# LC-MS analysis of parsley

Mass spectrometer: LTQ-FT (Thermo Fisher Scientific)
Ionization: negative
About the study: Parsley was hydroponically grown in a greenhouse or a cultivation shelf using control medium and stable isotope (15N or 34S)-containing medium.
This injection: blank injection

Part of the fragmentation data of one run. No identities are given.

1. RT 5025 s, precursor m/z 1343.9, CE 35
1325.2 27
1229.0 46
1043.0 100

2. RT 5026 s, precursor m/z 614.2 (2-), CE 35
1096.0 15
597.1 11
596.5 14
595.5 100
594.7 15
593.3 6
584.9 27
570.5 17
568.0 33
558.6 24
533.1 10
510.0 16
462.3 9
457.3 14
449.4 6
443.4 17
436.3 23
370.3 17

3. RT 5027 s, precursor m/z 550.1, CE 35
535.5 4
532.6 7
514.3 29
512.5 5
506.0 9
504.0 15
478.2 6
475.7 9
454.2 100
449.3 10
433.5 10
402.4 5
339.2 6
242.7 4
220.0 74
201.9 38
177.8 5
166.9 7

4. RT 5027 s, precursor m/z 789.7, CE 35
789.9 66
780.9 23
773.2 22
772.0 47
771.1 52
764.7 22
751.3 31
747.6 51
743.4 100
720.8 20
715.2 11
707.7 19
697.0 54
619.3 13
559.7 12
551.4 11
459.2 27
456.6 17

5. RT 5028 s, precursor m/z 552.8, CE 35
545.0 43
544.3 31
534.8 31
516.8 39
516.0 49
514.2 17
507.4 45
506.2 23
495.4 11
475.6 22
472.3 23
463.6 12
457.3 11
456.2 91
345.4 16
281.7 12
221.9 100
203.9 34

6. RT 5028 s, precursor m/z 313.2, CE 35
297.1 25
295.2 100
269.4 16
268.2 6
267.2 5
259.1 4
255.0 5
253.2 11
251.2 21
249.2 13
245.2 3
241.3 5
233.1 3
199.2 11
197.3 15
186.8 3
183.2 18
93.0 5

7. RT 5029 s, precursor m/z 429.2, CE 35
413.2 15
412.2 15
411.3 95
400.7 12
393.2 52
387.1 50
385.8 35
383.0 55
343.1 34
341.4 65
339.4 100
325.5 13
305.6 15
297.3 15
292.9 10
250.8 10
243.0 12
216.9 19

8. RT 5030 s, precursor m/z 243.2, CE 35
227.1 13
226.2 29
225.3 100
207.1 21
199.4 1
198.8 34
197.2 78
187.1 5
183.3 5
180.9 14
174.9 25
171.0 100
169.2 2
147.2 9
92.9 5

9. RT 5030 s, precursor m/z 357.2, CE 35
343.3 6
342.2 2
341.2 100
339.2 2
327.2 1
325.4 1
323.1 1
256.4 1
230.3 1

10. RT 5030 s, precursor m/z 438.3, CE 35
421.1 15
420.2 100
419.4 40
414.0 13
411.3 23
402.0 11
401.0 39
396.2 18
393.9 24
393.0 53
391.9 47
380.2 21
370.1 36
353.7 14
339.5 17
293.1 20
271.4 17
207.2 12

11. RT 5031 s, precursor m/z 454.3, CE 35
444.8 2
436.7 1
435.9 6
435.2 3
416.2 2
408.3 100
407.4 7
378.5 1
216.1 2
200.9 3

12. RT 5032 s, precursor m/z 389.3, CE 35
374.3 2
373.4 8
372.3 8
371.3 100
361.6 1
344.8 1
343.3 7
337.1 1
318.0 2
275.1 2
227.2 2
201.0 1
170.8 1

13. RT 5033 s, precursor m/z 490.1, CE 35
487.6 1
481.5 2
473.7 1
473.0 1
472.3 12
471.5 10
467.7 2
454.2 100
452.6 5
447.4 2
444.4 8
443.4 11
439.5 1
433.1 2
417.5 1
388.0 1
305.1 2

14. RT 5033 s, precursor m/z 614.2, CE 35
596.9 12
596.2 74
582.3 11
571.2 55
570.2 100
569.6 51
568.2 39
553.2 47
545.8 12
518.6 41
516.5 34
502.8 17
500.4 35
471.4 17
458.7 32
438.3 15
405.0 42
328.4 10

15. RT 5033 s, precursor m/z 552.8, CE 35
553.1 9
535.2 24
534.5 23
516.2 21
514.2 9
508.4 17
507.2 25
506.3 31
496.5 11
493.2 7
484.2 8
457.3 29
456.2 100
429.3 7
386.0 6
361.0 10
221.9 75
203.7 18

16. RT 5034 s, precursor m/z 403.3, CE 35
389.4 8
388.6 21
386.9 28
385.7 10
372.1 10
370.3 3
366.4 7
362.5 18
361.2 4
358.1 100
350.4 7
346.3 3
340.2 88
304.2 7
290.1 5
268.2 6
205.2 4
153.0 10

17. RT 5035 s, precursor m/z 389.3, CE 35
374.4 3
373.5 13
372.4 14
371.3 100
353.3 4
345.7 1
345.0 1
343.2 8
325.2 2
321.8 1
275.2 1
271.1 1
227.4 1
217.8 2
213.3 2
191.3 1
159.0 1
131.0 1

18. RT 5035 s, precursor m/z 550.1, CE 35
533.3 15
532.4 8
531.6 21
514.1 26
512.5 3
511.6 6
505.4 18
504.4 14
503.8 4
502.2 3
472.3 8
464.3 4
454.2 100
421.6 5
262.2 4
246.3 3
219.9 72
201.8 17

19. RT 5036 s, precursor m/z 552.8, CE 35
553.0 14
534.6 12
516.6 20
515.6 20
514.3 14
509.4 9
507.3 24
506.0 31
479.3 14
457.3 12
456.3 100
455.5 14
439.5 8
382.0 11
325.3 9
221.9 70
221.2 17
203.9 21

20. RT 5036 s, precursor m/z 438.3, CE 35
421.3 13
420.2 100
419.4 44
418.2 11
411.0 16
403.1 27
401.2 35
395.2 37
391.9 37
385.9 18
384.9 19
382.2 13
380.3 14
370.9 13
367.2 11
345.0 15
305.4 26
170.9 17

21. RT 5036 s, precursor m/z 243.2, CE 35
225.9 23
225.1 47
223.3 4
213.1 2
207.2 5
199.1 11
197.2 28
183.2 3
181.0 12
174.7 2
171.2 100
167.1 3

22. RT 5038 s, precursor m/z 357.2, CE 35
343.3 5
341.3 100
340.7 17
339.4 1
325.5 2
323.4 2
315.2 1
313.1 1
286.3 1
271.4 1
258.3 1

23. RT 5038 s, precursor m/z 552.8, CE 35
537.0 6
536.0 16
534.8 20
525.4 5
516.4 17
514.3 18
508.2 23
507.2 22
479.2 6
472.5 10
457.2 20
456.3 84
454.6 9
453.9 13
222.9 8
221.9 100
218.3 5
203.7 23

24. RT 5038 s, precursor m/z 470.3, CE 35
453.7 7
452.6 34
451.5 60
447.6 22
435.3 3
434.4 80
426.3 100
424.1 10
416.8 17
416.2 4
402.6 5
401.8 5
400.2 6
399.6 4
387.2 6
379.6 5
375.3 5
301.3 3

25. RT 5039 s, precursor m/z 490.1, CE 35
483.1 4
472.3 4
471.6 2
454.3 100
447.7 2
446.7 9
445.2 5
444.3 10
443.4 9
434.8 2
430.2 1
427.1 3
405.0 2
401.6 2
400.1 2
359.3 2
315.3 1
204.1 2

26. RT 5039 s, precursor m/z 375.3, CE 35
375.1 2
359.6 2
358.6 6
357.4 100
343.4 18
341.4 4
339.4 5
337.2 4
332.4 4
329.3 4
315.0 3
313.2 7
307.0 4
243.0 2
225.4 2
177.0 2
169.2 2
145.1 2

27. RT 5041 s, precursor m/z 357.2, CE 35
341.3 12
339.4 100
323.4 17
315.4 3
313.3 4
299.3 3
297.4 3
285.5 6
283.5 1
273.2 3
271.3 6
257.2 3
243.2 3
241.2 2
229.1 2
201.1 3
187.0 2
185.1 4

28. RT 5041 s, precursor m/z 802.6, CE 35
795.3 1
784.4 2
756.7 13
746.0 1
742.6 100
733.9 3
712.4 5
634.3 2
564.6 2
563.9 1
279.2 3

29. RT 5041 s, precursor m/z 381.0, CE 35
363.3 100
362.3 52
361.0 21
345.1 10
342.4 19
339.2 6
337.5 11
336.3 16
335.2 21
333.4 10
313.5 13
312.2 16
287.1 12
281.1 10
274.9 11
228.9 6
225.5 9
153.1 8

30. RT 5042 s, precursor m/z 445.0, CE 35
429.3 1
427.8 1
426.8 1
425.7 2
401.0 2
399.2 4
398.1 2
389.5 2
388.5 6
383.2 1
381.0 100
354.3 2

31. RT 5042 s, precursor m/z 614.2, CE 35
600.9 28
596.7 59
595.3 78
569.4 51
567.9 23
523.0 37
518.1 46
517.2 100
500.3 90
493.8 44
475.2 34
466.4 35
456.6 23
454.2 21
443.4 50
395.9 27
326.4 55
303.0 19

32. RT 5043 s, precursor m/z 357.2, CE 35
341.4 11
339.3 100
323.3 16
315.3 4
313.2 5
311.2 3
299.2 5
297.3 4
287.5 2
285.3 7
283.5 2
271.1 4
269.2 3
257.1 5
255.1 2
229.2 3
215.2 4
201.1 2

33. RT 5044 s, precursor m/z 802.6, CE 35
784.1 10
778.5 1
767.0 3
766.0 3
756.5 6
744.6 4
742.5 100
738.5 2
729.9 2
711.7 1
606.8 1
487.2 1
472.3 3
471.5 3
455.0 1
279.5 2

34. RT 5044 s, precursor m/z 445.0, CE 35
436.8 1
427.3 2
426.3 5
416.4 1
401.0 3
388.5 3
381.1 100
355.2 2
354.3 2
288.9 1

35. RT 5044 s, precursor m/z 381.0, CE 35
363.3 100
362.4 50
352.8 13
347.5 13
346.5 8
345.4 12
340.9 11
337.5 12
336.7 22
321.4 13
313.4 20
306.4 10
292.2 8
254.9 12
249.3 18
235.1 12
181.0 11
118.9 18

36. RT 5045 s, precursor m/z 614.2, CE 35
613.9 15
605.9 16
596.6 64
595.9 19
595.3 77
583.1 21
568.1 45
567.5 52
566.5 100
549.5 22
523.0 26
512.0 26
474.4 22
430.2 43
414.6 18
395.2 18
381.5 15
293.1 20

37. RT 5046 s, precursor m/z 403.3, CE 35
389.0 9
387.5 38
386.9 30
369.4 6
361.9 6
361.2 3
359.9 2
359.2 100
356.9 2
343.3 8
341.4 52
337.3 4
325.4 2
324.3 2
315.6 2
307.0 2
299.3 5
155.2 2

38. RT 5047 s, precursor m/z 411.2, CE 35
405.0 33
396.3 23
395.4 78
393.9 16
393.0 96
391.3 15
375.3 40
370.7 11
367.2 59
357.5 74
339.3 100
323.2 26
321.4 41
315.1 21
311.7 12
263.2 17
233.1 23
222.2 13

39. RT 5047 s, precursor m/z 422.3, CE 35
407.1 8
404.1 39
403.5 7
379.1 3
377.6 6
376.1 59
358.3 100
342.3 10
340.3 34
339.2 9
326.4 23
325.5 18
323.2 11
322.5 11
321.3 7
284.7 3
270.3 7
242.3 7

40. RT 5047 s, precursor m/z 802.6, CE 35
786.3 9
785.1 17
776.9 2
760.3 2
757.7 14
745.3 2
743.8 100
742.9 48
735.3 7
732.6 3
726.3 4
715.9 3
707.0 5
705.6 2
576.5 3
549.9 5
503.0 4
279.4 2

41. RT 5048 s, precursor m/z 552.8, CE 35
535.4 21
534.2 8
516.4 37
514.4 6
509.1 10
508.2 19
507.2 32
506.2 20
479.1 6
457.0 13
456.3 100
454.5 9
408.0 7
405.1 7
296.1 6
222.0 60
221.3 5
203.7 7

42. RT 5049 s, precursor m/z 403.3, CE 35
387.4 21
385.2 38
367.4 4
361.5 6
359.9 4
359.2 21
357.3 100
349.1 5
339.3 58
327.2 7
321.2 3
318.8 3
309.4 5
291.1 4
290.1 6
218.9 5
215.1 5
153.1 3

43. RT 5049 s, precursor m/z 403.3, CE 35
389.3 7
387.4 100
386.5 15
377.3 6
369.3 8
361.6 6
359.2 95
357.7 4
351.4 1
343.3 1
341.4 51
337.1 6
317.2 2
313.3 1
256.8 4
189.3 1
175.1 2
134.9 4

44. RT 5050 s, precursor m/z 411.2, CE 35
395.4 62
393.7 46
392.8 34
390.4 15
375.4 13
367.3 70
365.0 12
357.3 83
349.2 12
341.4 26
339.4 100
323.3 13
305.8 12
303.2 11
293.5 13
289.1 12
275.4 27
207.5 14

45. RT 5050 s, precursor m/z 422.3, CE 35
413.1 14
405.1 5
404.1 33
402.1 8
386.2 6
384.1 10
379.1 19
376.2 47
358.4 100
357.5 16
355.1 5
342.5 6
340.4 28
339.5 11
326.3 35
322.8 4
314.5 6
310.2 13

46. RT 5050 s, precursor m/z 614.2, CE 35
606.5 17
597.1 100
595.0 40
587.3 18
582.4 14
569.3 22
568.2 15
566.9 75
559.2 46
551.5 24
518.2 15
517.1 20
485.6 22
440.2 44
429.9 30
400.4 18
399.7 21
383.4 12

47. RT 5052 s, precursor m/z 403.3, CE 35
397.1 3
387.6 22
385.3 62
376.2 3
368.1 2
366.9 3
357.2 100
345.3 2
339.3 95
332.6 5
321.5 5
309.0 2
228.8 3
217.3 2
193.1 3
177.2 2
161.2 2
155.1 2

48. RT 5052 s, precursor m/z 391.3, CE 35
376.4 2
374.5 5
373.2 30
371.4 3
363.7 1
357.0 1
354.1 2
347.7 1
345.8 2
345.2 100
337.3 4
329.4 1
327.4 25
305.1 1
295.0 2
291.4 2
289.0 2
235.1 1

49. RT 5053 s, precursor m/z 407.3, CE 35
389.3 100
361.3 5
345.4 1
343.3 11
329.4 3
325.4 1
311.1 4

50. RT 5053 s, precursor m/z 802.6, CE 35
786.8 2
786.0 4
784.8 3
783.9 4
773.8 16
757.8 4
757.0 5
745.9 2
743.6 100
742.4 43
721.2 2
706.6 14
697.5 4
621.4 2
615.6 3
473.3 4
412.2 16
280.4 4

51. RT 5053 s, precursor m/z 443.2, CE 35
425.3 100
423.3 8
407.4 17
397.4 64
389.8 21
389.0 41
387.4 87
359.1 10
355.5 12
353.1 23
339.4 11
337.4 13
335.5 16
317.4 9
288.7 11
283.2 10
259.3 13
229.1 8

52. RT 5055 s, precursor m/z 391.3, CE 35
374.4 4
373.5 31
372.9 3
357.3 2
347.4 2
345.2 100
337.3 2
327.5 20
323.3 1
317.2 2
176.1 1

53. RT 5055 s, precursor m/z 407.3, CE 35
389.4 100
388.7 4
361.2 4
343.3 11
329.4 3
311.0 1

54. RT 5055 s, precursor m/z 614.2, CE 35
596.7 12
595.8 37
585.7 8
578.1 100
568.7 22
567.9 45
555.4 8
552.7 6
546.9 10
544.9 11
534.7 23
499.2 8
413.6 27
400.2 7
350.3 9
347.9 5
332.9 7
271.2 6

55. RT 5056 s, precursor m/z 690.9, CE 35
690.7 39
672.6 100
671.3 8
665.2 15
654.4 10
646.8 21
644.6 48
637.7 27
633.9 12
629.2 20
627.9 19
611.7 13
587.2 19
581.2 10
557.3 19
473.7 13
437.6 7
428.9 19

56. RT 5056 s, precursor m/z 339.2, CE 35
339.4 2
323.3 19
322.1 6
321.3 100
311.3 3
295.2 6
294.0 2
293.3 2
285.0 4
283.2 2
281.2 2
275.4 3
273.0 3
268.2 2
257.2 4
243.5 2
241.2 2
183.0 14

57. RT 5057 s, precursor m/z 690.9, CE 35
690.8 15
677.3 11
675.2 30
673.4 11
672.7 88
668.7 46
661.1 9
653.0 11
644.8 100
643.8 57
628.9 7
622.3 20
618.2 12
616.1 20
603.2 17
557.1 9
483.7 54
478.5 37

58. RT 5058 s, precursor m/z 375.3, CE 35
360.2 4
358.3 4
357.3 100
353.1 13
343.2 11
338.7 5
337.6 6
331.0 17
330.1 4
329.2 14
313.3 5
300.6 4
267.5 6
253.3 4
242.9 4
229.1 5
213.1 4
161.1 4

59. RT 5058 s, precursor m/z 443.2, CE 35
425.3 67
424.4 28
407.3 61
399.0 65
397.7 18
397.1 17
390.5 15
389.5 58
387.5 100
381.4 22
375.0 21
353.4 94
337.2 19
335.2 17
324.0 17
293.0 15
277.2 14
272.4 18

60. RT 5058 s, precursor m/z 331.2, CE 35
319.1 3
315.9 3
313.3 100
311.0 7
303.3 4
295.4 4
289.5 3
287.6 5
285.0 47
269.1 25
267.8 5
263.2 6
261.2 6
259.0 2
253.2 5
251.3 16
247.2 8
170.1 4
